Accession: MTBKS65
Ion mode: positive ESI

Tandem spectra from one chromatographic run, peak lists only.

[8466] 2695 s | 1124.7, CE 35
994.6=0.05; 995.6=0.07; 1037.6=0.02; 1038.6=0.04; 1065.6=0.60; 1066.6=1.00; 1095.6=0.02; 1096.8=0.03; 1105.6=0.14; 1106.6=0.24

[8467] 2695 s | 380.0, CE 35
311.9=1.00

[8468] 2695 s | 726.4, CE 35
327.4=0.10; 443.6=0.22; 469.4=0.19; 564.3=0.30; 600.6=0.11; 608.4=1.00; 609.3=0.93; 613.1=0.22; 614.5=0.36; 627.5=0.84; 628.5=0.25; 667.4=0.11; 707.3=0.21; 708.2=0.13

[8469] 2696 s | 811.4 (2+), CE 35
666.2=0.12; 680.1=0.53; 681.1=0.11; 723.1=0.12; 736.7=1.00; 737.5=0.21; 788.2=0.17; 789.0=0.06; 793.6=0.10; 1066.5=0.07; 1164.6=0.14; 1165.5=0.13; 1221.6=0.07; 1222.6=0.06

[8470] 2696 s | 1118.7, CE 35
449.5=0.21; 486.1=0.16; 602.0=0.33; 636.5=0.22; 723.0=0.14; 736.3=0.34; 776.3=0.11; 863.0=0.24; 877.3=0.16; 951.8=0.27; 961.1=0.11; 1008.5=0.20; 1089.7=0.43; 1091.7=1.00

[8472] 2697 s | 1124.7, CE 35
863.6=0.02; 994.6=0.06; 995.6=0.06; 1037.6=0.03; 1038.7=0.04; 1065.7=1.00; 1066.6=0.87; 1095.6=0.04; 1096.6=0.04; 1105.6=0.22; 1106.6=0.23

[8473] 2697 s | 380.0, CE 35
311.9=1.00

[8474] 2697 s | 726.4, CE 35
261.1=0.15; 321.6=0.28; 351.3=0.18; 383.0=0.15; 554.2=0.14; 608.3=0.67; 609.4=0.89; 612.9=0.13; 613.8=0.55; 614.6=0.13; 627.2=1.00; 628.3=0.23; 679.5=0.13; 707.4=0.92

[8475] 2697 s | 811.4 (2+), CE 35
666.1=0.12; 680.1=0.49; 681.0=0.07; 722.6=0.12; 736.6=1.00; 737.5=0.22; 788.2=0.17; 793.1=0.06; 793.9=0.07; 1065.5=0.07; 1164.5=0.16; 1165.5=0.13; 1221.6=0.06; 1222.6=0.06

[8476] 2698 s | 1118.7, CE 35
722.5=0.13; 768.6=0.22; 775.5=0.45; 911.4=0.15; 920.5=0.29; 948.9=0.33; 952.8=0.14; 962.4=0.27; 1006.6=0.20; 1008.5=0.31; 1013.5=0.26; 1089.0=0.15; 1090.0=0.19; 1091.6=1.00

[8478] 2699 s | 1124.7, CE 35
864.5=0.02; 994.6=0.05; 995.6=0.05; 1037.6=0.03; 1038.7=0.04; 1065.6=0.73; 1066.6=1.00; 1095.5=0.03; 1096.7=0.03; 1105.6=0.17; 1106.7=0.26

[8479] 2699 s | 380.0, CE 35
311.9=1.00
